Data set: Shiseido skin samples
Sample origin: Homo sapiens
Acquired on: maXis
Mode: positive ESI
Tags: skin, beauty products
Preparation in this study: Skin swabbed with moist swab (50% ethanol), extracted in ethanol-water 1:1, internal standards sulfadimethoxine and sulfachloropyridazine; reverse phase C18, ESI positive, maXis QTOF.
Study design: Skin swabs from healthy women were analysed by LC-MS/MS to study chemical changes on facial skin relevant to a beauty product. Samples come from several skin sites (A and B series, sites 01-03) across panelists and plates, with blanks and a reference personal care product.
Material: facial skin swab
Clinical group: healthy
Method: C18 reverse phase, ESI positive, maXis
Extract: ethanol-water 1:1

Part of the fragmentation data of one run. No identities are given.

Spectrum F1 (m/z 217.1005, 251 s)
peak_mz = 157.082, 163.025, 174.971, 180.944, 209.068, 217.102
norm. int. = 0.11, 0.06, 0.07, 0.07, 0.04, 1.00

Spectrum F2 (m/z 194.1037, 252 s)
peak_mz = 113.010, 133.061, 135.045, 158.972, 174.972, 175.097, 176.979
norm. int. = 0.18, 0.21, 0.16, 0.29, 0.56, 0.14, 1.00

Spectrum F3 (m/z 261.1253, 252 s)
peak_mz = 106.086, 136.067, 175.076, 191.054, 191.074, 232.977, 237.205, 249.943, 259.123
norm. int. = 0.53, 0.91, 0.95, 0.64, 0.55, 0.63, 0.13, 0.72, 1.00

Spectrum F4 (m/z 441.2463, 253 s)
peak_mz = 103.074, 133.082, 158.093, 165.110, 237.139, 243.123, 273.057, 289.160, 304.058, 311.155, 321.389, 430.828, 438.753, 439.269
norm. int. = 1.00, 0.40, 0.43, 0.37, 0.53, 0.47, 0.40, 0.36, 0.43, 0.35, 0.35, 0.44, 0.98, 0.36

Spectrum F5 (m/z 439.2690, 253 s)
peak_mz = 89.057, 103.074, 117.089, 133.081, 144.979, 147.100, 161.112, 177.114, 191.125, 202.118, 248.143, 352.232, 357.655, 420.851
norm. int. = 0.45, 1.00, 0.36, 0.25, 0.27, 0.58, 0.31, 0.35, 0.38, 0.33, 0.40, 0.31, 0.30, 0.26

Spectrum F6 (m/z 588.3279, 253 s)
peak_mz = 103.074, 133.085, 177.112, 181.076, 340.393, 387.913, 418.270, 521.561, 524.251, 536.087, 561.611, 575.896, 585.863, 588.336
norm. int. = 0.25, 0.66, 0.58, 0.27, 0.24, 0.23, 0.25, 0.32, 0.27, 0.34, 0.27, 0.24, 0.36, 1.00

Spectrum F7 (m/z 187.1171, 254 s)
peak_mz = 105.962, 133.022, 134.939, 137.016, 145.958, 152.945, 163.038, 187.120
norm. int. = 0.02, 0.10, 0.05, 0.11, 0.09, 0.09, 0.07, 1.00

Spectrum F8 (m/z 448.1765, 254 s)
peak_mz = 103.073, 134.090, 177.110, 186.993, 232.993, 266.101, 275.009, 324.222, 349.007, 367.025, 396.850, 397.469, 430.169, 448.174
norm. int. = 0.62, 1.00, 0.99, 0.64, 0.56, 0.58, 0.57, 0.55, 0.67, 0.53, 0.53, 0.55, 0.53, 0.87

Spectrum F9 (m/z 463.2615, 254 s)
peak_mz = 89.061, 103.076, 117.090, 133.085, 147.102, 253.154, 262.903, 271.879, 334.192, 390.653, 410.838, 449.176, 460.763, 461.296
norm. int. = 0.60, 1.00, 0.46, 0.68, 0.35, 0.26, 0.27, 0.28, 0.26, 0.26, 0.28, 0.36, 0.58, 0.29

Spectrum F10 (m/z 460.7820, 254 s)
peak_mz = 103.075, 133.084, 147.101, 161.065, 177.116, 202.118, 277.100, 287.701, 331.154, 369.164, 416.211, 425.874, 448.179, 460.783
norm. int. = 0.49, 1.00, 0.78, 0.37, 0.50, 0.38, 0.44, 0.41, 0.36, 0.33, 0.31, 0.35, 0.68, 0.59

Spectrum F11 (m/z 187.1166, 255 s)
peak_mz = 120.985, 162.009, 175.025, 178.033, 187.120
norm. int. = 0.04, 0.04, 0.04, 0.05, 1.00

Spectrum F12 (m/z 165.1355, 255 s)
peak_mz = 82.065, 111.116, 138.126, 139.128, 146.986, 165.139
norm. int. = 0.25, 0.41, 1.00, 0.17, 0.15, 0.02

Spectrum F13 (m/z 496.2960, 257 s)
peak_mz = 89.058, 103.074, 117.090, 133.087, 147.104, 175.118, 177.109, 184.122, 191.127, 210.106, 221.140, 300.905, 451.321, 480.484
norm. int. = 0.86, 0.85, 0.38, 0.79, 0.46, 0.34, 1.00, 0.48, 0.33, 0.32, 0.76, 0.34, 0.32, 0.35

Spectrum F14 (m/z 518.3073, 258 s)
peak_mz = 89.059, 103.074, 117.091, 131.069, 133.086, 177.111, 221.139, 235.152, 265.163, 377.248, 486.298, 498.486, 503.444, 507.496
norm. int. = 0.60, 1.00, 0.65, 0.34, 0.78, 0.37, 0.29, 0.45, 0.28, 0.28, 0.33, 0.67, 0.29, 0.51

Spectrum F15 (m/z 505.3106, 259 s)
peak_mz = 103.078, 133.087, 204.070, 238.146, 308.026, 329.894, 368.796, 399.351, 425.264, 480.573, 481.582, 489.271, 495.269, 498.500
norm. int. = 1.00, 0.70, 0.50, 0.46, 0.38, 0.38, 0.41, 0.48, 0.41, 0.41, 0.39, 0.41, 0.37, 0.42

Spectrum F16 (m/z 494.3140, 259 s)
peak_mz = 87.041, 103.075, 147.103, 162.110, 199.094, 203.103, 217.094, 224.134, 265.161, 326.345, 398.880, 448.765, 478.068, 492.277
norm. int. = 0.30, 1.00, 0.75, 0.35, 0.30, 0.30, 0.33, 0.37, 0.33, 0.29, 0.46, 0.31, 0.31, 0.36

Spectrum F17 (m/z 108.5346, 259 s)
peak_mz = 87.004, 97.512, 98.511
norm. int. = 0.36, 0.43, 1.00

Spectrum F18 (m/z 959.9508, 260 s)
peak_mz = 133.082, 238.108, 375.708, 475.189, 488.198, 573.240, 690.258, 717.660, 759.211, 777.759, 811.289, 899.915, 942.046, 959.963
norm. int. = 0.43, 0.34, 0.42, 0.48, 0.37, 0.30, 0.31, 0.41, 0.44, 0.31, 0.43, 0.31, 0.45, 1.00

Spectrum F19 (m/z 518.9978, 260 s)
peak_mz = 133.109, 210.056, 216.082, 285.109, 348.953, 352.795, 433.938, 435.338, 468.930, 507.491, 507.999, 509.769, 517.290, 517.314
norm. int. = 0.40, 0.35, 0.32, 0.33, 0.32, 0.34, 0.44, 0.31, 0.41, 1.00, 0.37, 0.35, 0.49, 0.36

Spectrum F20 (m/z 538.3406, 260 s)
peak_mz = 87.080, 89.058, 103.075, 104.080, 133.088, 147.095, 177.111, 191.125, 221.134, 411.274, 428.852, 443.089, 535.348, 536.806
norm. int. = 0.41, 0.52, 0.94, 0.54, 0.36, 0.49, 1.00, 0.51, 0.49, 0.36, 0.35, 0.48, 0.37, 0.39

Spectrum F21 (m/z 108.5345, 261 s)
peak_mz = 79.019, 90.527, 90.951, 97.513, 98.511, 98.634
norm. int. = 0.16, 0.20, 0.11, 0.22, 1.00, 0.07

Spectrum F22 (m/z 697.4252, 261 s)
peak_mz = 161.086, 197.130, 207.061, 424.212, 437.203, 437.759, 486.023, 513.295, 522.136, 594.346, 607.007, 676.332, 688.450, 697.428
norm. int. = 0.07, 0.08, 0.08, 0.09, 0.09, 0.07, 0.10, 0.13, 0.07, 0.09, 0.07, 0.08, 0.09, 1.00

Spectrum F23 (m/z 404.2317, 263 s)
peak_mz = 103.075, 116.023, 117.089, 202.117, 205.922, 243.864, 291.017, 297.179, 313.831, 317.332, 327.971, 364.965, 388.890, 394.898
norm. int. = 1.00, 0.34, 0.29, 0.38, 0.29, 0.45, 0.42, 0.36, 0.28, 0.33, 0.29, 0.39, 0.37, 0.30

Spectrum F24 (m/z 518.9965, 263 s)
peak_mz = 133.088, 177.114, 231.901, 263.840, 310.987, 448.249, 453.965, 454.429, 456.940, 459.502, 479.755, 498.488, 507.495, 517.022
norm. int. = 0.29, 0.28, 0.29, 0.24, 0.24, 0.28, 0.25, 0.28, 0.27, 0.25, 0.29, 0.94, 1.00, 0.31

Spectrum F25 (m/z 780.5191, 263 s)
peak_mz = 103.075, 104.081, 117.092, 189.037, 213.040, 237.872, 438.027, 479.471, 525.616, 537.277, 716.195, 730.372, 745.938, 780.529
norm. int. = 0.29, 0.26, 0.38, 0.20, 0.19, 0.20, 0.22, 0.28, 0.23, 0.22, 0.23, 0.28, 0.19, 1.00

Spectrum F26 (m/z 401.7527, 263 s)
peak_mz = 103.076, 117.096, 127.055, 133.084, 180.079, 188.088, 219.101, 235.091, 270.137, 277.089, 331.157, 363.212, 394.883, 399.259
norm. int. = 1.00, 0.44, 0.26, 0.18, 0.27, 0.21, 0.19, 0.18, 0.23, 0.21, 0.20, 0.19, 0.22, 0.19

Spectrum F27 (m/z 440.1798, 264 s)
peak_mz = 158.993, 205.000, 232.994, 251.001, 275.013, 293.019, 323.028, 349.012, 367.017, 431.181, 431.684, 432.177, 432.269, 440.186
norm. int. = 0.04, 0.05, 0.10, 0.05, 0.04, 0.09, 0.05, 0.04, 0.10, 0.13, 0.15, 0.04, 0.04, 1.00

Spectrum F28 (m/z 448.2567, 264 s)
peak_mz = 103.075, 119.096, 133.089, 147.103, 148.106, 154.047, 158.996, 194.127, 217.057, 221.138, 227.119, 427.036, 440.178, 445.747
norm. int. = 0.78, 0.36, 0.48, 1.00, 0.45, 0.37, 0.36, 0.34, 0.33, 0.44, 0.40, 0.35, 0.83, 0.57

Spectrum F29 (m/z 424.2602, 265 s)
peak_mz = 89.057, 103.073, 103.089, 133.087, 147.102, 155.020, 163.134, 177.112, 211.101, 236.161, 282.232, 317.206, 320.181, 328.282
norm. int. = 0.44, 1.00, 0.32, 0.46, 0.59, 0.36, 0.35, 0.73, 0.49, 0.36, 0.34, 0.54, 0.40, 0.38

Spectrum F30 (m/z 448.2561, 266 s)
peak_mz = 103.074, 115.076, 117.090, 147.102, 191.124, 213.008, 283.181, 345.062, 363.200, 431.212, 440.191, 445.761, 446.252, 448.262
norm. int. = 0.22, 0.13, 0.27, 0.12, 0.16, 0.11, 0.14, 0.10, 0.15, 0.13, 0.45, 0.14, 0.30, 1.00

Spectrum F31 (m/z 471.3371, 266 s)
peak_mz = 89.060, 103.075, 117.092, 133.084, 135.096, 147.102, 158.095, 177.111, 199.090, 206.129, 299.908, 401.228, 449.217, 471.344
norm. int. = 0.22, 0.99, 0.31, 0.42, 0.21, 0.50, 0.36, 0.29, 0.22, 0.21, 0.22, 0.23, 0.21, 1.00

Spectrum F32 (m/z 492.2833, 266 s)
peak_mz = 103.076, 117.090, 133.082, 147.100, 161.118, 177.111, 191.127, 224.134, 246.144, 297.180, 489.287, 489.802, 490.299, 492.289
norm. int. = 0.34, 0.11, 0.06, 0.10, 0.04, 0.10, 0.04, 0.04, 0.04, 0.04, 0.08, 0.13, 0.10, 1.00

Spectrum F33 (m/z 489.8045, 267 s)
peak_mz = 89.063, 103.074, 117.090, 129.087, 133.085, 147.100, 161.116, 177.113, 191.127, 199.094, 205.144, 297.189, 323.201, 489.808
norm. int. = 0.14, 1.00, 0.30, 0.15, 0.34, 0.19, 0.13, 0.24, 0.16, 0.25, 0.12, 0.15, 0.15, 0.38

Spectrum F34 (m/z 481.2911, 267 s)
peak_mz = 89.059, 103.076, 117.088, 129.091, 131.068, 133.086, 143.103, 147.100, 177.112, 177.155, 191.130, 239.141, 390.267, 441.166
norm. int. = 0.30, 1.00, 0.16, 0.11, 0.09, 0.35, 0.11, 0.34, 0.29, 0.09, 0.22, 0.09, 0.09, 0.09

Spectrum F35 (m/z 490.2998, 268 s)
peak_mz = 89.062, 103.073, 117.089, 133.086, 147.100, 148.104, 161.120, 168.104, 177.109, 180.102, 217.118, 277.153, 283.176, 327.194
norm. int. = 0.33, 1.00, 0.83, 0.39, 0.71, 0.45, 0.53, 0.44, 0.67, 0.32, 0.28, 0.37, 0.32, 0.44

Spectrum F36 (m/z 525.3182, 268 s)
peak_mz = 101.061, 103.076, 117.052, 117.089, 133.084, 147.102, 161.113, 175.096, 177.109, 191.127, 235.152, 253.166, 311.207, 522.295
norm. int. = 0.18, 1.00, 0.13, 0.38, 0.40, 0.47, 0.11, 0.12, 0.25, 0.11, 0.16, 0.21, 0.11, 0.13

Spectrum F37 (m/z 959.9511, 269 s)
peak_mz = 103.074, 147.099, 165.105, 199.172, 331.139, 358.156, 424.723, 441.245, 673.870, 684.861, 690.422, 911.123, 934.214, 957.622
norm. int. = 0.74, 0.61, 0.51, 0.59, 0.75, 0.61, 0.51, 0.59, 0.71, 0.61, 0.64, 0.63, 0.58, 1.00

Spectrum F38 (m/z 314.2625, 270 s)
peak_mz = 219.079, 233.148, 241.155, 248.237, 249.244, 259.146, 273.080, 276.909, 277.195, 278.248, 294.917, 296.228, 296.925, 314.261
norm. int. = 0.38, 0.07, 0.30, 0.27, 0.25, 0.12, 0.14, 0.38, 0.40, 1.00, 0.33, 0.18, 0.37, 0.34

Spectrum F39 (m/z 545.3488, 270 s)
peak_mz = 103.074, 117.093, 133.085, 147.100, 161.135, 175.133, 177.112, 191.129, 205.139, 283.169, 297.189, 311.210, 389.219, 507.991
norm. int. = 1.00, 0.32, 0.40, 0.41, 0.10, 0.12, 0.33, 0.21, 0.13, 0.13, 0.12, 0.10, 0.10, 0.14

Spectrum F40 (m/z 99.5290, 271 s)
peak_mz = 79.019, 88.024, 91.026, 97.027
norm. int. = 0.39, 1.00, 0.27, 0.68

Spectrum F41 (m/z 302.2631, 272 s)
peak_mz = 97.101, 130.051, 183.174, 200.196, 234.221, 236.236, 246.221, 248.242, 249.226, 266.247, 267.252, 284.256, 285.261, 290.898
norm. int. = 0.06, 0.03, 0.03, 0.03, 0.06, 0.09, 0.08, 0.03, 0.05, 1.00, 0.11, 0.17, 0.07, 0.03

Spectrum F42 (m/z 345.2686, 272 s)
peak_mz = 226.215, 227.218, 345.273
norm. int. = 1.00, 0.15, 0.64

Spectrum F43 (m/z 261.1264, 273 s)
peak_mz = 133.062, 219.051, 261.127
norm. int. = 0.04, 0.07, 1.00

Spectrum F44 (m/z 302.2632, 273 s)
peak_mz = 85.065, 183.173, 236.239, 246.289, 249.222, 264.230, 266.246, 266.323, 266.954, 267.250, 283.170, 284.256, 285.258, 302.265
norm. int. = 0.03, 0.13, 0.10, 0.03, 0.03, 0.07, 1.00, 0.03, 0.03, 0.21, 0.04, 0.29, 0.03, 0.25

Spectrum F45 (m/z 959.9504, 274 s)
peak_mz = 401.159, 420.024, 426.031, 486.036, 525.797, 575.348, 690.758, 757.776, 800.228, 830.913, 886.570, 915.195, 958.018, 958.281
norm. int. = 0.59, 0.78, 0.63, 0.97, 0.72, 0.59, 0.77, 0.66, 0.70, 0.93, 1.00, 0.76, 0.80, 0.61

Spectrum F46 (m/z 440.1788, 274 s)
peak_mz = 141.092, 147.097, 161.111, 171.136, 175.135, 189.162, 262.936, 281.129, 310.906, 353.179, 389.875, 404.021, 428.854, 431.171
norm. int. = 0.25, 0.52, 0.27, 1.00, 0.23, 0.21, 0.24, 0.21, 0.21, 0.25, 0.32, 0.31, 0.37, 0.34

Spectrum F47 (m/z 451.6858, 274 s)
peak_mz = 89.057, 103.074, 133.104, 151.085, 158.087, 161.116, 171.141, 177.111, 191.122, 264.320, 283.114, 326.181, 419.252, 440.185
norm. int. = 0.64, 0.76, 0.47, 0.48, 0.43, 0.44, 0.47, 1.00, 0.50, 0.47, 0.45, 0.41, 0.50, 0.54

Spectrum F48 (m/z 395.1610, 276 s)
peak_mz = 117.095, 133.082, 161.123, 203.090, 203.927, 233.889, 274.892, 276.972, 322.838, 327.875, 374.882, 387.468, 393.210, 395.162
norm. int. = 0.13, 0.13, 0.17, 0.16, 0.18, 0.15, 0.14, 0.15, 0.23, 0.15, 0.16, 0.13, 0.27, 1.00

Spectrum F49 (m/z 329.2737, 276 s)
peak_mz = 84.080, 113.057, 130.064, 130.083, 133.964, 219.076, 231.123, 240.228, 241.226, 245.899, 266.245, 287.911, 307.037, 329.277
norm. int. = 0.10, 0.10, 0.06, 0.09, 0.06, 0.05, 0.05, 0.11, 0.07, 0.05, 0.32, 0.04, 0.05, 1.00

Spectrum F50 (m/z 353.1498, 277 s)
peak_mz = 209.113, 217.071, 234.040, 240.235, 240.912, 257.065, 313.192, 326.891, 328.847, 331.219, 332.069, 333.223, 334.386, 335.126
norm. int. = 0.51, 0.76, 0.72, 0.56, 0.52, 0.46, 0.55, 0.58, 0.58, 1.00, 0.59, 0.66, 0.69, 0.55

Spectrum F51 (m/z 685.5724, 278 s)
peak_mz = 183.174, 240.230, 241.232, 242.241, 343.295, 344.298, 685.580
norm. int. = 0.03, 1.00, 0.15, 0.03, 0.39, 0.08, 0.22

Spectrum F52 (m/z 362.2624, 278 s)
peak_mz = 91.067, 126.052, 136.070, 167.068, 183.170, 200.116, 240.230, 241.236, 251.087, 272.987, 280.960, 307.271, 346.195, 362.266
norm. int. = 0.08, 0.10, 0.06, 0.07, 0.14, 0.08, 1.00, 0.09, 0.06, 0.07, 0.09, 0.39, 0.08, 0.32

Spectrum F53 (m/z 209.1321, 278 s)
peak_mz = 144.955, 191.128, 191.947, 200.105, 200.137, 209.135
norm. int. = 0.16, 0.22, 0.18, 0.27, 0.21, 1.00

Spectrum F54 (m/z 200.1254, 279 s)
peak_mz = 159.967, 178.978, 181.034, 191.950, 194.994, 200.128
norm. int. = 0.16, 0.31, 0.25, 0.29, 0.24, 1.00

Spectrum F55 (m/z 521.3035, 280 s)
peak_mz = 89.059, 103.074, 117.092, 131.107, 133.084, 147.103, 175.128, 205.141, 498.491, 507.494, 518.303, 518.808, 519.315, 521.311
norm. int. = 0.02, 0.13, 0.10, 0.03, 0.06, 0.05, 0.02, 0.03, 0.03, 0.07, 0.06, 0.07, 0.05, 1.00

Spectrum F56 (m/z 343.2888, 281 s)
peak_mz = 183.172, 240.231, 241.235
norm. int. = 0.02, 1.00, 0.16

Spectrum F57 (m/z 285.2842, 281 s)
peak_mz = 131.132, 172.145, 183.164, 185.033, 186.054, 213.190, 222.090, 239.195, 240.230, 241.236
norm. int. = 0.02, 0.04, 0.04, 0.02, 0.04, 0.02, 0.04, 0.04, 1.00, 0.15

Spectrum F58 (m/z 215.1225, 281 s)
peak_mz = 84.967, 105.054, 123.065, 152.007, 159.018, 180.966, 188.976, 192.981, 193.940, 198.153, 203.953, 212.090, 215.126
norm. int. = 0.18, 1.00, 0.15, 0.17, 0.10, 0.22, 0.15, 0.15, 0.23, 0.10, 0.15, 0.13, 0.09

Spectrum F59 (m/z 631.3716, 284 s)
peak_mz = 103.074, 117.093, 133.087, 145.084, 171.136, 172.142, 175.094, 177.116, 615.397, 616.404, 628.879, 628.903, 629.404, 631.373
norm. int. = 0.15, 0.16, 0.21, 0.07, 0.25, 0.08, 0.06, 0.07, 0.21, 0.09, 0.19, 0.19, 0.21, 1.00

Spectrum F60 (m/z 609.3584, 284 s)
peak_mz = 87.049, 103.074, 117.090, 147.100, 195.112, 213.144, 231.134, 349.177, 509.940, 572.860, 606.346, 606.881, 607.386, 609.362
norm. int. = 0.07, 0.08, 0.09, 0.09, 0.07, 0.07, 0.06, 0.07, 0.08, 0.06, 0.13, 0.10, 0.10, 1.00
